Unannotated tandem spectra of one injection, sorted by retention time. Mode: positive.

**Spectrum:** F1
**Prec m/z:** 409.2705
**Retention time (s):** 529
        mz     Height
---------------------
   81.0701          8
   97.0990          9
  112.9987         23
  135.1229         10
  156.0334          5
  159.1193          6
  169.0262        100
  170.0314          5
  213.1256          5
  221.2313         11
  274.1471          5
  295.2498         10
  297.2808          8
  321.1560          5
  366.1441          6
  407.1870          5
  407.2800          8
  409.2720         16

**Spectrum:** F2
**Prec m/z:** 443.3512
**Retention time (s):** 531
        mz     Height
---------------------
   95.0847          5
  133.1022         11
  161.1320         11
  175.1461          9
  177.1636         16
  187.1462          6
  189.1634         24
  191.1805          6
  193.1596          8
  219.1745          5
  231.1773         13
  311.2739          9
  397.3482         35
  398.3544          6
  407.3341          8
  425.3410         31
  426.3505          7
  443.3473        100

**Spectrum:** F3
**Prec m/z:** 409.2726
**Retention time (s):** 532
        mz     Height
---------------------
   97.1018          9
  111.1176          4
  113.0006         42
  123.1217          4
  149.1277          3
  165.1575          3
  169.0261        100
  170.0264          6
  188.0504          4
  221.2197          4
  297.2738          8
  329.1471          3
  371.2958          4
  390.2921          4
  392.2667          5
  395.2844          3
  407.3027          3
  409.2759         27

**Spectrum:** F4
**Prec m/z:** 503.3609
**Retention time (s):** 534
        mz     Height
---------------------
  117.0924          5
  443.3537         20
  444.3534          6
  465.3336        100
  466.3373         27
  471.3357          6
  471.8423          6
  480.3365         78
  480.8365         71
  481.3406         26
  482.8452          7
  483.3484         14
  491.8449         60
  492.3466         44
  492.8513         10
  500.3864          6
  501.3552         18
  503.3585          7

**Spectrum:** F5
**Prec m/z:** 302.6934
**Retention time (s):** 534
        mz     Height
---------------------
   93.0720          4
  121.1003          7
  123.1181          4
  137.1351          6
  163.1498          5
  189.1641          5
  232.1485          9
  241.1551          8
  250.1593         14
  259.1661         11
  280.1808          8
  288.6819         31
  289.1824         14
  291.1856        100
  291.6886         22
  292.1874          8
  300.1897         69
  300.6916         18

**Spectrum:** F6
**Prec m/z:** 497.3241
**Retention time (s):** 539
        mz     Height
---------------------
   75.0459          7
   83.0853          7
   98.9829         20
  155.0096        100
  156.0135          7
  173.0196         29
  225.1614          4
  228.9794          5
  229.0475         32
  230.0521          4
  325.3074          5
  423.2818          9
  458.9510          5
  494.2844          4
  495.2329          4
  495.3082          5
  495.3643          4
  497.3291         64

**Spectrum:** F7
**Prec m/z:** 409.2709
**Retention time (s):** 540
        mz     Height
---------------------
   83.0848          9
  112.9993         12
  119.0905          4
  123.0444         17
  124.0404          4
  149.0140          5
  169.0259        100
  221.2254         10
  273.1698          5
  297.2755         12
  335.1873         11
  389.2489          5
  389.3071         34
  390.3267          6
  391.2844          4
  396.7501          6
  407.3167         31
  407.7274          5

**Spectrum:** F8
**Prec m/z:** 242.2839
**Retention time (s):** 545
        mz     Height
---------------------
   85.0961          3
  181.1563          8
  185.1205         10
  186.0830         11
  205.1947         12
  223.2069         16
  238.7385          4
  242.2876        100

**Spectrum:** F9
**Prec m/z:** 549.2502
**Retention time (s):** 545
        mz     Height
---------------------
  131.0695         29
  211.0343          5
  267.0606          4
  285.0756          4
  392.1949          4
  405.2083          7
  419.2215          4
  421.2365          7
  433.1988         12
  434.2078          4
  447.2229          4
  448.2138          4
  462.2068          6
  493.2416          4
  521.2528         14
  522.2567          6
  533.3276          5
  549.2485        100

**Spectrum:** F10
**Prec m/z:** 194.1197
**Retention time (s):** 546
        mz     Height
---------------------
   95.0869         15
  137.0346          9
  149.0835         12
  151.9405         13
  194.1174        100

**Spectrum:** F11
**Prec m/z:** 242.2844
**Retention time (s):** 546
        mz     Height
---------------------
   85.1020          9
   86.1073          8
   93.0681          7
  102.0923         11
  152.0606          7
  167.1469          9
  168.0518         10
  197.0315         11
  200.1974          6
  205.1905          8
  242.2816        100

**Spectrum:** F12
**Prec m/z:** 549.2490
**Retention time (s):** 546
        mz     Height
---------------------
   98.9841          3
  131.0701         20
  332.2504          3
  391.1898          3
  404.1631          3
  405.2081          5
  406.2137          3
  419.1882          3
  420.2236          3
  433.2070         10
  434.2027          4
  447.2140          4
  461.1989          6
  493.2608          4
  521.2557          9
  522.2560          4
  533.3312          3
  549.2492        100

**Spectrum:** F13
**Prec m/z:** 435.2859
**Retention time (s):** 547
        mz     Height
---------------------
   81.0705          3
   95.0847          6
   97.1014          3
  109.1019          7
  112.9991         32
  121.1005          4
  169.0256        100
  183.0436          3
  187.0372         32
  189.1685          3
  191.1792          6
  197.0784          3
  205.1967          3
  249.1889          3
  249.2619          3
  305.2787          5
  323.2948          6
  435.2852         18

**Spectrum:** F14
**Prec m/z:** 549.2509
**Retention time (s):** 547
        mz     Height
---------------------
  131.0711         19
  155.0111          3
  165.0901          3
  267.0672          4
  419.1895          6
  420.2296          6
  421.2263          4
  433.2058          9
  433.2372          3
  447.2144          4
  448.2268          4
  449.2497          4
  461.1984          6
  492.2141          5
  493.2538          9
  521.2518         19
  522.2583          6
  549.2479        100

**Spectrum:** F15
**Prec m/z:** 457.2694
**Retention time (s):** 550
        mz     Height
---------------------
   81.0755          5
  112.9973          5
  119.0845         11
  121.1026         12
  149.1270          8
  189.1616         11
  203.1797         13
  207.1714          5
  217.1919          6
  249.1814          7
  411.3660         25
  412.3709         26
  418.7498          6
  439.3152          5
  439.3585         20
  455.2405         38
  455.3069          8
  457.2687        100

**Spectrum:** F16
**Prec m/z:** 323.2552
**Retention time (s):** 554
        mz     Height
---------------------
   95.0841          6
  107.0850          7
  124.0467          8
  136.9337          7
  146.0609          7
  147.0786          6
  186.0507         10
  262.1744          7
  271.1139          7
  282.1520         11
  284.1618         10
  290.1418         10
  292.2693         20
  304.2266          7
  308.0247          6
  321.2126         16
  321.2628         12
  323.2545        100

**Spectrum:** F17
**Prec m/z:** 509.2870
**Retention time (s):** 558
        mz     Height
---------------------
  101.0963          3
  107.0857          3
  142.0257         19
  189.9959          3
  217.1674          3
  226.1204          3
  231.1084          3
  246.9861          3
  247.2041          3
  249.0439          3
  272.0647          3
  304.1766          3
  350.8949          3
  369.3514          3
  465.3347          3
  467.2835          4
  479.2515          4
  509.2912        100

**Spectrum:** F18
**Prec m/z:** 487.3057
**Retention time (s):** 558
        mz     Height
---------------------
  154.0627         14
  169.0477         12
  182.0652         13
  187.0702         12
  197.0800        100
  206.0928         12
  217.0695         13
  219.1064         13
  221.0832         18
  235.0958         12
  237.1075         16
  263.1239         18
  303.1540         12
  376.1005         14
  484.3057         20
  484.3706         39
  485.3695         25
  487.2985         54

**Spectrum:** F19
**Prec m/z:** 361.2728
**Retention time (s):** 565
        mz     Height
---------------------
  123.0420          4
  124.1180          4
  147.1148          4
  175.9746          4
  187.1435          4
  192.1809          3
  193.0864          6
  204.1110          3
  205.0380          3
  208.9887          4
  210.0953          4
  215.0098          3
  310.2309          4
  317.1958         18
  325.0921          4
  327.0175          5
  359.3377          3
  361.2698        100

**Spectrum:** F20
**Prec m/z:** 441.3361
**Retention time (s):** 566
        mz     Height
---------------------
  119.0865         17
  133.1008         25
  147.1074         13
  149.1381         22
  155.0067         15
  163.1507         13
  189.1651         14
  203.1853         19
  229.1490         14
  327.2664         18
  395.3304         19
  396.3364         19
  418.7632         16
  423.2521         12
  423.3216         21
  438.5107         21
  439.3226         14
  441.3358        100

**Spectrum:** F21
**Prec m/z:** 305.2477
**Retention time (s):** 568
        mz     Height
---------------------
   93.0670         13
  107.0704         11
  123.1150         14
  137.1368         16
  142.0214         12
  149.1349         26
  161.1252         12
  163.1162         11
  163.1499         11
  167.1161         14
  179.1051         15
  221.1476         17
  225.1697         11
  269.2312         12
  273.1819         11
  287.2373         26
  288.2289         14
  305.2440        100

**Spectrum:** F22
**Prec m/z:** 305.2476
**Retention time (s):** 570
        mz     Height
---------------------
   84.0818          9
   89.0597         11
   93.0701         17
  107.0840         11
  111.0140          8
  136.0884         12
  145.0965          9
  147.0800          9
  153.0933         12
  161.0943         10
  163.1440          8
  175.1494         13
  181.1089          9
  235.1679         10
  282.6938         16
  287.2375         17
  303.2267         11
  305.2470        100

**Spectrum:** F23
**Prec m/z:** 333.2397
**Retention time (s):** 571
        mz     Height
---------------------
  131.0814          7
  149.0650         11
  153.9925          9
  166.9994          9
  201.0124          9
  207.1386         11
  243.0942          8
  248.8570         10
  252.8827          9
  275.1898          9
  276.7621          7
  305.2396          7
  313.2775          8
  314.1484          9
  331.1590          9
  331.2059         10
  331.3033         10
  333.2397        100

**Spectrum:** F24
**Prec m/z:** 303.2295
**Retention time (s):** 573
        mz     Height
---------------------
   81.0729          5
   82.9445          3
   98.0602          3
  116.9734          4
  136.0695          2
  149.1385          2
  161.1307          3
  193.1525          5
  210.9613          2
  235.1510          2
  246.9896          4
  279.8577          3
  280.2125          3
  282.1237          4
  283.2638          4
  301.1677          3
  301.2852          3
  303.2287        100

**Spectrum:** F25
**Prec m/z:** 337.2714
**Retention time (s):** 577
        mz     Height
---------------------
   97.1015          5
  142.9852          5
  161.0094          4
  167.0046          4
  167.0356          4
  189.0083          5
  191.0020          6
  199.0259          5
  200.9896          6
  213.0739          5
  247.0127          5
  253.0732          4
  270.3098          4
  283.1211          8
  295.1559          4
  317.3060          4
  329.7196          6
  337.2710        100

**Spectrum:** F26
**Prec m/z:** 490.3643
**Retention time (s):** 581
        mz     Height
---------------------
  119.0851         14
  121.1005         13
  177.1652         11
  187.1460          9
  215.1709         12
  409.3448         13
  410.3571         13
  427.3528         28
  428.3598         31
  449.3394        100
  450.3449         23
  455.8358         10
  467.3503         98
  468.3600         16
  469.3556         13
  473.8529         15
  475.8444         15
  485.3580         21

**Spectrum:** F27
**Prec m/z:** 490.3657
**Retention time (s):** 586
        mz     Height
---------------------
  135.1147          6
  231.1431          6
  410.3481          6
  427.3553         10
  428.3655         10
  449.3369         61
  450.2640          6
  450.3493         18
  464.3702          6
  467.3506        100
  467.3971          8
  468.3560         20
  473.8458         10
  484.8521          7
  487.2970          8
  487.3506          6
  487.3781         11
  488.2766          7

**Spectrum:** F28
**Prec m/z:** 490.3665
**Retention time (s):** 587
        mz     Height
---------------------
   87.0492          9
  409.3076          7
  409.3436         14
  423.4339          9
  427.3495         16
  428.3577         12
  428.3949          8
  449.3379        100
  450.3401         22
  454.0586          8
  467.3481         71
  468.3535         38
  468.4940          8
  469.3485         14
  484.8624          7
  487.3255         11
  487.3640         34
  488.3831         23

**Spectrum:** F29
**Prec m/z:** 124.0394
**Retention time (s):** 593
        mz     Height
---------------------
   80.0510          7
   83.0592          3
  115.9641          3
  116.9551          4
  124.0392        100

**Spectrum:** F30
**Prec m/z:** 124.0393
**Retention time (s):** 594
        mz     Height
---------------------
   80.0510          7
  115.9646          3
  116.9705          6
  122.0657          3
  124.0394        100

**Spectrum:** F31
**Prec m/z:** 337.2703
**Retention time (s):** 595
        mz     Height
---------------------
   81.0685          6
  141.9828          5
  157.0999          7
  160.1016          5
  163.1192          6
  179.1748          6
  185.9799          6
  199.0147          5
  217.1360          6
  250.1397          6
  257.2263          6
  283.0989          6
  288.9333          6
  303.1844          6
  324.2658          7
  335.2608        100
  335.3054          9
  337.2728         53

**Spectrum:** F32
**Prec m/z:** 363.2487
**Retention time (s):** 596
        mz     Height
---------------------
  107.0826         11
  133.1026         12
  157.0118          9
  189.1610          9
  211.0222         10
  240.1552         10
  251.1304         11
  297.9621         13
  320.1689         14
  321.0929         12
  336.6888         12
  341.3279         15
  342.7617         23
  345.2026          9
  351.2726         21
  351.7728         11
  361.1984         11
  363.2484        100

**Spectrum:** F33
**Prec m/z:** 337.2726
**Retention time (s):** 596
        mz     Height
---------------------
   97.9948          7
  150.9754          8
  171.1156          5
  189.0140          8
  196.1046          9
  197.1320          7
  204.1393          5
  221.1198          5
  269.1853          5
  289.2020          6
  293.1364          6
  303.6670          5
  323.6917          5
  331.2147          9
  335.2201         17
  335.2563         58
  335.6624          6
  337.2707        100

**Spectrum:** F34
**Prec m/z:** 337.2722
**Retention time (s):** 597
        mz     Height
---------------------
   91.0583          6
  109.9308          5
  121.1037          5
  123.1162          7
  140.1444          5
  165.1250          5
  170.9682          5
  188.1264          5
  195.2228          8
  202.8743          6
  218.0954          7
  255.0708          7
  290.8708          8
  312.1640          5
  318.1986          8
  335.2512         44
  335.7577          5
  337.2726        100

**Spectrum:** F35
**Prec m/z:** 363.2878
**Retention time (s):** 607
        mz     Height
---------------------
   89.0680          7
  127.1500          3
  185.0826          6
  210.9895          3
  226.9336          3
  260.8458          6
  269.0658          2
  307.0061          5
  315.0442          3
  328.1443          3
  328.2631          2
  334.7813          4
  346.2514          3
  348.9800          3
  351.2936          4
  361.1747          3
  361.2931          4
  363.2879        100

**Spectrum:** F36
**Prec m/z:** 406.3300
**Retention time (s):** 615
        mz     Height
---------------------
   96.0150          7
  123.0427          9
  129.0211          7
  159.1200         11
  169.9911          8
  229.1567          7
  243.0231          7
  279.0560          8
  305.8120          7
  339.2187         24
  357.1936          7
  361.3284         14
  362.2410         11
  367.2158          8
  368.2222          8
  380.1608          7
  396.6949         14
  406.3271        100

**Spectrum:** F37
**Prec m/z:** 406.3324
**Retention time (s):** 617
        mz     Height
---------------------
  133.0896         11
  150.1351         11
  191.9004          7
  194.9372         11
  197.1335          8
  202.0334         10
  210.8193          8
  273.0501          9
  274.9718          8
  306.2774          7
  339.2163         15
  340.2218         15
  357.2279         21
  360.3151         37
  361.3075          9
  372.8011          9
  393.2513          9
  406.3292        100

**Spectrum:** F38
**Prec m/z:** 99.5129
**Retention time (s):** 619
        mz     Height
---------------------
   88.0039         52
   89.5049         40
   97.0068         49
   99.5131        100

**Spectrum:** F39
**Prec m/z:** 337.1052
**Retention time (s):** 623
        mz     Height
---------------------
  133.0615         12
  177.0043         12
  184.8859         12
  187.1113         12
  193.0762         19
  203.0230         12
  231.8811         11
  244.1729         11
  245.0639         13
  252.1345         12
  258.8490         11
  314.1772         12
  317.2531         13
  317.2952         12
  319.1550         12
  329.0823         13
  335.2220         12
  337.1041        100

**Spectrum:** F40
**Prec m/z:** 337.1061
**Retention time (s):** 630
        mz     Height
---------------------
   99.0785         12
   99.1161          9
  127.0218          5
  149.0727          7
  150.8153          7
  156.9891         11
  177.9667         10
  202.8930         11
  248.1811          6
  252.9711          6
  290.8901          9
  294.0133          6
  314.8142         13
  319.9028          6
  324.1636         11
  335.2284          6
  335.3069          9
  337.1022        100

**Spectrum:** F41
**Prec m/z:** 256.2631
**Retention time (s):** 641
        mz     Height
---------------------
   83.0890          3
   96.0811          2
  111.0462          2
  111.1177          2
  137.1332          1
  178.9470          1
  187.1560          4
  233.7795          2
  233.8940          2
  234.2350          2
  238.2524          2
  251.8847          2
  251.9054          2
  253.0417          1
  256.2623        100

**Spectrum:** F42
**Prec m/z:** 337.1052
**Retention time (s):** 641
        mz     Height
---------------------
  125.0928          6
  133.9299          5
  207.1485          9
  208.9330          8
  210.8800          8
  213.2186          8
  215.1466         10
  219.0652          7
  225.0726          7
  252.7634          9
  266.0213          8
  299.1515         10
  303.3017          6
  313.0469          5
  316.8538          7
  318.8872         10
  335.1511          7
  337.1027        100

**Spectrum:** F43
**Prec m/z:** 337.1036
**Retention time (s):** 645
        mz     Height
---------------------
   83.0215          7
  115.9561         13
  179.0995          9
  184.9993          9
  221.0997         11
  228.8828         12
  267.9409         11
  279.2668         10
  293.2212         14
  296.3393         15
  313.8659          9
  317.1899         16
  323.6653         18
  333.6978         10
  335.2306          9
  337.1037        100

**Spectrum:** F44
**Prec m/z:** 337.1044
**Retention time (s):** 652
        mz     Height
---------------------
   97.0634          6
  117.9586         11
  153.9601          9
  160.0006          9
  176.9890         10
  246.8629          8
  266.1576         12
  285.1101         13
  299.1794         10
  317.2789         10
  319.2547          5
  331.9032          7
  335.1343         11
  335.1784         10
  335.2204         16
  335.2828         10
  337.1012        100

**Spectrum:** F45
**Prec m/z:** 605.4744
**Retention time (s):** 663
        mz     Height
---------------------
  173.0807          2
  219.0217          1
  294.2899          2
  307.2260         14
  308.2257          3
  321.2443          3
  339.2912          2
  341.2223          2
  348.1274          1
  359.2378          4
  462.2748          1
  509.8599          2
  555.9940          2
  562.3710          2
  603.3969          6
  603.4575          3
  603.5115          1
  605.4767        100

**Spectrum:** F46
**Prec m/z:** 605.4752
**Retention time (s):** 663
        mz     Height
---------------------
  122.1095          2
  155.1436          2
  206.0592          2
  237.1720          2
  245.2318          2
  259.1039          2
  307.2229         12
  308.2330          3
  321.2365          4
  353.2730          2
  527.2183          2
  534.2814          2
  584.5357          2
  589.4265          2
  602.3524          2
  603.3696          5
  603.4215          5
  605.4774        100

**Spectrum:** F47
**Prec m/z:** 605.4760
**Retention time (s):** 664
        mz     Height
---------------------
  138.0663          3
  252.0304          2
  274.0862          2
  307.2225         10
  311.2571          2
  321.2346          2
  322.2448          2
  351.1562          2
  361.2279          3
  393.1603          2
  496.4436          2
  534.1010          2
  547.2724          2
  602.4662          2
  603.4002          6
  603.4366          4
  603.5307          2
  605.4745        100

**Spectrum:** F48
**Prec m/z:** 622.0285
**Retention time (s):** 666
        mz     Height
---------------------
   94.0785          7
  168.0650          5
  177.8864          5
  204.0853          5
  265.9542          6
  287.9497          7
  311.9415          6
  350.0982          8
  393.9673          5
  475.9910         13
  477.9673          7
  506.9290          6
  530.7005          6
  540.0216          7
  601.4667         10
  619.3720         14
  620.4146          7
  622.0286        100

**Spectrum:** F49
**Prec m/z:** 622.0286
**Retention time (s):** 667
        mz     Height
---------------------
   87.0451         21
  115.0887         10
  166.1295         10
  175.1458         13
  182.1091         10
  194.9254         10
  218.1474         10
  253.1962         10
  317.0689         11
  393.9734         20
  601.4708         16
  618.4786         13
  619.3642         25
  619.4508         13
  620.3664         21
  620.4226         10
  620.5280         10
  622.0312        100

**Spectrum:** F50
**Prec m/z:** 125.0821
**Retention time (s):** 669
        mz     Height
---------------------
   84.0435         59
   84.9609        100
   96.0454         87
  101.9522         67
  115.9618         46
  117.9603         97

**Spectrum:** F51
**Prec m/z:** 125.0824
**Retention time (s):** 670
        mz     Height
---------------------
   96.0426         37
   98.9409         47
  115.9476         29
  125.0823        100

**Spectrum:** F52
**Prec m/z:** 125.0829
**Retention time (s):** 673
        mz     Height
---------------------
  102.9594         23
  116.9704         11
  125.0843        100

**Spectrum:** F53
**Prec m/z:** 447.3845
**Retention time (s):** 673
        mz     Height
---------------------
   81.0739         24
  107.0863         35
  109.1043         34
  131.0481         22
  151.0772         40
  167.1131         34
  177.0879         28
  187.0146         24
  231.2086         22
  233.1563         23
  277.2199         44
  298.7626         25
  325.1363         22
  342.7780         22
  376.0678         27
  427.3696         25
  429.3806        100
  445.2384         74

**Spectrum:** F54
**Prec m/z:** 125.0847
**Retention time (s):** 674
        mz     Height
---------------------
   80.0524         80
   83.0617         69
  115.9640         59
  116.9723        100
  121.9617         31

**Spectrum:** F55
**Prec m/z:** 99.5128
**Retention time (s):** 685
        mz     Height
---------------------
   74.9393         22
   88.0060        100
   97.0111         51
   97.0296         74

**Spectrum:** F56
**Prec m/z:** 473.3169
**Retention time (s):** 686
        mz     Height
---------------------
   82.9430          5
  101.0735          7
  147.1192          5
  175.0563          5
  229.1077          4
  248.9347          4
  249.0648         39
  250.0648         10
  251.0735          8
  305.1304         48
  306.1322          7
  361.1915        100
  362.1984         19
  417.2548         48
  424.8351          5
  430.0160          6
  471.3302         19
  473.3165         97

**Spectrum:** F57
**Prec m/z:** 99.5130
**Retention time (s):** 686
        mz     Height
---------------------
   78.9989         22
   88.0056         50
   97.0089        100
   98.0082         44

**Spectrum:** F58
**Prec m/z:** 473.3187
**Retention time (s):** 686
        mz     Height
---------------------
  121.9565          4
  225.2185          4
  249.0668         48
  250.0726         11
  305.1035         11
  305.1320         25
  306.1346          7
  314.9099          5
  360.7695          6
  361.1898        100
  362.1931         15
  363.2033          7
  412.7436          5
  417.2586         40
  417.3299          5
  418.2567         15
  471.3560         11
  473.3167         93

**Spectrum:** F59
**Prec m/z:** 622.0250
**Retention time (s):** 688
        mz     Height
---------------------
  100.0854         11
  157.1247         14
  177.1187         18
  215.1710         11
  235.1637         18
  243.9430         15
  291.2140         10
  309.0166         10
  495.3123         12
  540.0015         28
  613.3090         11
  618.4786         12
  619.3629         23
  619.4028         32
  619.4818         12
  620.3462         20
  620.4106         13
  622.0290        100

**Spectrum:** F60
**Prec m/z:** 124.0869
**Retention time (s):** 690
        mz     Height
---------------------
   97.0787          3
  124.0871        100

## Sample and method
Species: Mus musculus
Acquired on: Bruker impact HD (Q-TOF)
Run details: material: cecum; time: embryonic day 17.5
Title: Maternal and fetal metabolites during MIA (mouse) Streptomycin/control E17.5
